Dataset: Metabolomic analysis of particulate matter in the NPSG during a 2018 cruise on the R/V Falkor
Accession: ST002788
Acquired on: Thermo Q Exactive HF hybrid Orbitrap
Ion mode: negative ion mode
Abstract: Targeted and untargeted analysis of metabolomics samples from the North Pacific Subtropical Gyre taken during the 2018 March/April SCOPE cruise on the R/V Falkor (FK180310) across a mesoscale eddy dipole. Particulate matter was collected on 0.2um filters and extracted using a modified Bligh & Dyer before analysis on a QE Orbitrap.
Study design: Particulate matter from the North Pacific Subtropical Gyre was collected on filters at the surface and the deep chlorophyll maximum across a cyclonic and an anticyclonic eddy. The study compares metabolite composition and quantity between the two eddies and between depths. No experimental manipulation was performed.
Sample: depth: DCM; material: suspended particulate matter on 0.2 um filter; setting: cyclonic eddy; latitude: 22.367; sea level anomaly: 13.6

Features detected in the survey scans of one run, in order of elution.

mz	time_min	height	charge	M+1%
177.078	20.69	1.7e5	-	-
96.056	20.69	1.7e5	-	-
82.974	20.72	3.0e5	-	-
508.850	20.73	6.7e5	-	-
227.334	20.73	3.3e5	-	-
710.116	20.73	2.5e5	-	-
735.747	20.73	2.4e5	-	-
82.040	20.75	5.2e5	-	-
443.355	20.75	3.0e5	-	-
96.008	20.75	1.7e5	-	-
351.875	20.75	1.5e5	-	-
107.043	20.76	3.7e5	-	-
111.019	20.76	2.8e5	-	-
147.067	20.76	2.5e5	-	-
376.907	20.76	1.8e5	-	-
738.113	20.78	3.8e5	-	-
337.888	20.78	2.5e5	-	-
352.868	20.78	2.3e5	-	-
297.923	20.78	2.0e5	-	-
833.722	20.78	1.8e5	-	-
61.009	20.78	1.5e5	-	-
61.027	20.79	3.6e5	-	-
830.051	20.81	4.8e5	-	-
227.339	20.81	4.2e5	-	-
805.737	20.81	3.5e5	-	-
114.935	20.81	2.8e5	-	-
757.749	20.81	2.7e5	-	-
606.786	20.81	2.6e5	-	-
113.035	20.81	1.6e5	-	-
177.946	20.82	3.1e5	-	-
653.793	20.82	2.4e5	-	-
568.303	20.84	3.4e5	-	-
137.940	20.84	3.2e5	-	-
369.386	20.84	2.9e5	-	-
139.975	20.84	1.9e5	-	-
156.954	20.84	1.8e5	-	-
60.967	20.85	6.4e5	-	-
556.807	20.85	6.1e5	-	-
523.820	20.85	4.1e5	-	-
825.060	20.85	4.0e5	-	-
800.730	20.85	3.2e5	-	-
288.896	20.85	3.1e5	-	-
387.879	20.85	2.6e5	-	-
843.381	20.85	2.3e5	-	-
702.792	20.85	2.0e5	-	-
663.807	20.87	6.7e5	-	-
124.971	20.87	3.9e5	-	-
803.406	20.87	3.2e5	-	-
185.971	20.87	3.2e5	-	-
60.869	20.88	6.6e5	-	-
61.115	20.88	6.5e5	-	-
705.799	20.88	4.9e5	-	-
462.868	20.88	3.6e5	-	-
694.807	20.88	3.5e5	-	-
115.039	20.88	2.6e5	-	-
473.861	20.88	2.5e5	-	-
363.896	20.88	1.8e5	-	-
588.301	20.88	1.7e5	-	-
782.077	20.90	4.2e5	-	-
641.283	20.90	3.1e5	-	-
811.761	20.90	3.0e5	-	-
545.819	20.90	1.6e5	-	-
610.824	20.91	4.8e5	-	-
747.248	20.91	3.2e5	-	-
747.089	20.91	2.4e5	-	-
808.060	20.93	4.7e5	-	-
768.084	20.93	3.8e5	-	-
60.957	20.93	3.1e5	-	-
144.056	20.93	2.0e5	-	-
61.017	20.94	5.3e5	-	-
873.380	20.94	5.0e5	-	-
614.302	20.94	3.9e5	-	-
702.098	20.94	3.7e5	-	-
342.883	20.94	3.0e5	-	-
496.836	20.94	2.5e5	-	-
626.130	20.94	2.3e5	-	-
663.776	20.94	2.1e5	-	-
717.445	20.96	3.3e5	-	-
357.885	20.96	2.1e5	-	-
96.008	20.96	1.9e5	-	-
752.758	20.97	5.3e5	-	-
527.831	20.97	4.9e5	-	-
704.767	20.97	4.0e5	-	-
61.017	20.97	3.7e5	-	-
667.285	20.97	3.1e5	-	-
720.267	20.97	3.0e5	-	-
111.019	20.97	2.1e5	-	-
363.896	20.99	2.0e5	-	-
830.051	21.00	3.2e5	-	-
134.972	21.00	2.4e5	-	-
180.926	21.00	2.3e5	-	-
351.874	21.00	2.2e5	-	-
100.039	21.00	1.4e5	-	-
124.982	21.01	5.7e5	-	-
860.382	21.01	3.1e5	-	-
93.033	21.01	2.7e5	-	-
349.390	21.01	2.4e5	-	-
724.421	21.01	2.3e5	-	-
246.898	21.01	2.3e5	-	-
80.964	21.03	3.0e5	-	-
702.792	21.03	3.0e5	-	-
897.705	21.04	6.3e5	-	-
381.880	21.04	5.8e5	-	-
738.116	21.04	5.1e5	-	-
335.398	21.04	4.5e5	-	-
112.984	21.04	2.5e5	-	-
486.855	21.04	2.1e5	-	-
719.431	21.06	5.7e5	-	-
767.749	21.06	5.5e5	3	79
878.210	21.06	4.9e5	2	109
768.739	21.06	4.2e5	-	-
315.902	21.06	4.1e5	-	-
750.764	21.06	3.4e5	-	-
814.234	21.06	3.1e5	-	-
81.014	21.06	2.7e5	-	-
337.889	21.06	2.1e5	-	-
463.849	21.06	1.9e5	-	-
171.960	21.07	6.6e5	-	-
121.040	21.07	6.5e5	-	-
95.024	21.07	6.5e5	-	-
527.331	21.07	6.3e5	-	-
124.051	21.07	6.3e5	-	-
162.067	21.07	6.1e5	-	-
149.046	21.07	5.9e5	-	-
602.306	21.07	5.8e5	-	-
111.055	21.07	5.4e5	-	-
159.067	21.07	5.3e5	-	-
133.051	21.07	5.3e5	-	-
71.982	21.07	5.2e5	-	-
175.062	21.07	5.1e5	-	-
724.771	21.07	5.1e5	-	-
727.782	21.07	5.1e5	-	-
160.051	21.07	5.0e5	-	-
187.062	21.07	4.6e5	-	-
803.071	21.07	4.6e5	-	-
137.035	21.07	4.5e5	-	-
125.035	21.07	4.5e5	-	-
711.434	21.07	4.5e5	-	-
747.790	21.07	4.2e5	-	-
343.897	21.07	4.1e5	-	-
186.078	21.07	4.0e5	-	-
161.046	21.07	4.0e5	-	-
173.046	21.07	4.0e5	-	-
164.046	21.07	4.0e5	-	-
243.919	21.07	3.9e5	-	-
111.019	21.07	3.8e5	-	-
123.018	21.07	3.7e5	-	-
189.078	21.07	3.7e5	-	-
283.912	21.07	3.7e5	-	-
697.439	21.07	3.6e5	-	-
116.024	21.07	3.5e5	-	-
147.067	21.07	3.4e5	-	-
146.035	21.07	3.3e5	-	-
138.066	21.07	3.1e5	-	-
133.040	21.07	3.1e5	-	-
507.334	21.07	3.0e5	-	-
99.019	21.07	2.8e5	-	-
146.071	21.07	2.7e5	-	-
375.376	21.07	2.6e5	-	-
349.884	21.07	2.6e5	-	-
288.896	21.07	2.5e5	-	-
202.073	21.07	2.4e5	-	-
120.019	21.07	2.4e5	-	-
216.089	21.07	2.3e5	-	-
96.911	21.07	1.9e5	-	-
101.988	21.09	5.6e5	-	-
177.947	21.09	4.1e5	-	-
689.452	21.09	4.0e5	-	-
676.112	21.09	3.8e5	-	-
286.891	21.09	2.1e5	-	-
470.838	21.10	3.6e5	-	-
69.008	21.10	3.1e5	-	-
354.892	21.10	2.5e5	-	-
164.955	21.10	2.3e5	-	-
540.825	21.10	1.8e5	-	-
780.761	21.12	6.3e5	-	-
811.763	21.12	4.1e5	-	-
774.751	21.12	2.9e5	-	-
496.338	21.12	2.5e5	-	-
395.373	21.12	1.9e5	-	-
123.970	21.13	5.9e5	-	-
315.402	21.13	5.7e5	-	-
458.858	21.13	2.3e5	-	-
190.943	21.15	6.2e5	-	-
593.809	21.15	5.0e5	-	-
634.297	21.15	3.2e5	-	-
708.770	21.15	2.4e5	-	-
357.885	21.15	2.4e5	-	-
273.925	21.15	2.2e5	-	-
206.911	21.15	2.0e5	-	-
186.972	21.15	1.9e5	-	-
270.929	21.16	6.6e5	-	-
761.253	21.16	4.7e5	-	-
822.755	21.16	3.6e5	-	-
310.935	21.16	3.0e5	-	-
855.727	21.18	5.4e5	-	-
204.970	21.18	3.5e5	-	-
747.789	21.18	3.4e5	-	-
588.300	21.18	3.4e5	-	-
312.876	21.18	2.5e5	-	-
80.964	21.18	2.4e5	-	-
754.753	21.19	4.9e5	-	-
694.766	21.19	4.3e5	-	-
207.953	21.19	3.2e5	-	-
523.860	21.19	2.5e5	-	-
692.782	21.21	4.3e5	-	-
790.074	21.21	3.9e5	-	-
270.943	21.21	3.9e5	-	-
788.090	21.21	3.6e5	-	-
463.351	21.21	3.5e5	-	-
800.772	21.21	3.3e5	-	-
576.802	21.21	3.3e5	-	-
514.820	21.21	2.8e5	-	-
82.974	21.21	2.7e5	-	-
838.392	21.22	4.9e5	-	-
227.336	21.22	4.1e5	-	-
708.271	21.22	3.6e5	-	-
644.299	21.22	3.3e5	-	-
823.410	21.22	3.0e5	-	-
237.932	21.22	2.8e5	-	-
895.369	21.22	2.7e5	-	-
114.935	21.22	2.3e5	-	-
646.791	21.23	5.7e5	-	-
817.398	21.23	5.0e5	-	-
803.405	21.23	5.0e5	-	-
139.993	21.23	4.7e5	-	-
704.108	21.23	4.3e5	-	-
865.372	21.23	4.2e5	-	-
830.050	21.23	3.7e5	-	-
399.884	21.23	3.2e5	-	-
702.098	21.23	3.1e5	-	-
352.868	21.23	2.5e5	-	-
61.017	21.23	2.5e5	-	-
185.975	21.23	2.3e5	-	-
630.772	21.23	2.0e5	-	-
822.756	21.25	5.3e5	-	-
720.768	21.25	4.3e5	-	-
825.395	21.25	4.0e5	-	-
885.696	21.25	3.9e5	-	-
342.883	21.25	3.2e5	-	-
152.046	21.26	3.0e5	-	-
463.850	21.26	2.5e5	-	-
164.046	21.26	2.4e5	-	-
486.855	21.26	2.1e5	-	-
257.931	21.26	1.6e5	-	-
87.044	21.26	1.3e5	-	-
145.978	21.28	6.3e5	-	-
653.794	21.28	4.1e5	-	-
752.079	21.28	3.7e5	-	-
168.961	21.28	3.3e5	-	-
376.883	21.28	3.2e5	-	-
717.447	21.28	3.0e5	-	-
283.906	21.28	2.7e5	-	-
376.907	21.28	2.7e5	-	-
814.235	21.28	2.6e5	-	-
80.916	21.28	2.4e5	-	-
255.233	21.28	1.5e5	-	-
648.453	21.29	2.8e5	-	-
293.920	21.29	2.6e5	-	-
111.019	21.29	2.3e5	-	-
187.955	21.29	2.0e5	-	-
161.046	21.29	1.8e5	-	-
185.971	21.31	3.1e5	-	-
222.915	21.31	2.2e5	-	-
246.942	21.32	4.1e5	-	-
124.051	21.32	3.8e5	-	-
418.867	21.32	3.7e5	-	-
805.738	21.32	2.6e5	-	-
139.975	21.32	2.1e5	-	-
730.097	21.32	2.1e5	-	-
186.078	21.32	2.0e5	-	-
115.039	21.32	1.7e5	-	-
102.989	21.34	4.3e5	-	-
833.745	21.34	4.1e5	-	-
747.248	21.34	4.1e5	-	-
523.818	21.34	3.4e5	-	-
160.051	21.34	2.9e5	-	-
133.040	21.34	2.6e5	-	-
705.799	21.35	4.1e5	-	-
311.882	21.35	2.3e5	-	-
114.935	21.35	2.2e5	-	-
682.765	21.37	3.4e5	-	-
369.386	21.37	3.4e5	-	-
60.957	21.37	3.1e5	-	-
667.286	21.37	2.6e5	-	-
202.073	21.37	2.6e5	-	-
720.266	21.37	2.5e5	-	-
549.818	21.37	2.4e5	-	-
146.035	21.37	2.3e5	-	-
357.884	21.37	2.1e5	-	-
123.018	21.37	1.6e5	-	-
349.390	21.38	3.2e5	-	-
81.990	21.38	2.8e5	-	-
794.730	21.40	6.2e5	-	-
803.071	21.40	5.0e5	-	-
821.721	21.40	4.6e5	-	-
860.382	21.40	4.3e5	-	-
556.806	21.40	4.2e5	-	-
610.825	21.40	4.2e5	-	-
694.265	21.40	4.1e5	-	-
885.694	21.40	3.9e5	-	-
354.893	21.40	2.7e5	-	-
515.852	21.40	2.4e5	-	-
73.028	21.40	2.1e5	-	-
376.883	21.40	2.1e5	-	-
568.835	21.41	6.6e5	-	-
769.772	21.41	6.1e5	-	-
182.931	21.41	5.6e5	-	-
727.251	21.41	5.0e5	-	-
757.749	21.41	3.7e5	-	-
206.911	21.41	3.5e5	-	-
641.283	21.41	3.5e5	-	-
304.404	21.41	2.4e5	-	-
327.904	21.41	2.4e5	-	-
357.386	21.41	2.3e5	-	-
60.947	21.41	2.0e5	-	-
443.355	21.41	1.9e5	-	-
112.985	21.41	1.6e5	-	-
574.820	21.43	6.5e5	-	-
808.060	21.43	5.8e5	-	-
655.790	21.43	5.7e5	-	-
621.286	21.43	5.6e5	-	-
843.382	21.43	4.5e5	-	-
747.789	21.43	4.5e5	-	-
681.754	21.43	4.1e5	-	-
284.899	21.43	4.0e5	-	-
717.446	21.43	3.9e5	-	-
189.078	21.43	3.6e5	-	-
750.263	21.43	3.5e5	-	-
315.902	21.43	3.3e5	-	-
352.869	21.43	3.2e5	-	-
375.376	21.43	3.2e5	-	-
777.758	21.43	3.2e5	-	-
272.901	21.43	2.2e5	-	-
838.393	21.43	2.2e5	-	-
458.859	21.43	2.2e5	-	-
668.764	21.44	6.5e5	-	-
715.757	21.44	6.3e5	-	-
60.869	21.44	6.3e5	-	-
454.853	21.44	4.7e5	-	-
704.768	21.44	4.1e5	-	-
739.428	21.44	3.9e5	-	-
732.763	21.44	3.7e5	-	-
473.861	21.44	3.7e5	-	-
516.332	21.44	3.1e5	-	-
133.051	21.44	3.0e5	-	-
710.114	21.44	2.9e5	-	-
800.230	21.44	2.6e5	-	-
147.067	21.44	2.4e5	-	-
417.843	21.44	2.3e5	-	-
569.315	21.44	2.0e5	-	-
752.081	21.44	2.0e5	-	-
129.055	21.44	1.5e5	-	-
500.825	21.45	6.5e5	-	-
376.371	21.45	4.4e5	-	-
356.375	21.45	4.3e5	-	-
697.107	21.45	3.7e5	-	-
780.233	21.45	3.4e5	-	-
496.337	21.45	3.4e5	-	-
830.734	21.45	3.0e5	-	-
91.021	21.45	2.4e5	-	-
534.816	21.47	6.7e5	-	-
442.852	21.47	4.8e5	-	-
313.918	21.47	3.9e5	-	-
262.908	21.47	2.4e5	-	-
190.073	21.47	2.2e5	-	-
114.935	21.47	1.9e5	-	-
94.029	21.47	1.8e5	-	-
120.056	21.48	6.5e5	-	-
163.062	21.48	5.6e5	-	-
747.748	21.48	5.5e5	-	-
702.099	21.48	4.7e5	-	-
602.805	21.48	4.1e5	-	-
694.807	21.48	3.8e5	-	-
149.046	21.48	2.9e5	-	-
363.860	21.48	2.7e5	-	-
463.850	21.48	2.4e5	-	-
116.024	21.48	2.2e5	-	-
803.404	21.48	2.1e5	-	-
337.390	21.48	2.0e5	-	-
780.736	21.50	4.7e5	-	-
674.268	21.50	4.6e5	-	-
97.040	21.50	4.2e5	-	-
173.046	21.50	3.6e5	-	-
227.333	21.50	3.4e5	-	-
113.035	21.50	3.3e5	-	-
146.035	21.50	3.0e5	-	-
288.896	21.50	2.6e5	-	-
74.993	21.50	2.5e5	-	-
595.786	21.50	2.3e5	-	-
151.050	21.50	2.0e5	-	-
72.968	21.50	1.8e5	-	-
98.035	21.50	1.6e5	-	-
115.998	21.55	4.2e4	-	-
255.943	21.56	4.2e4	-	-
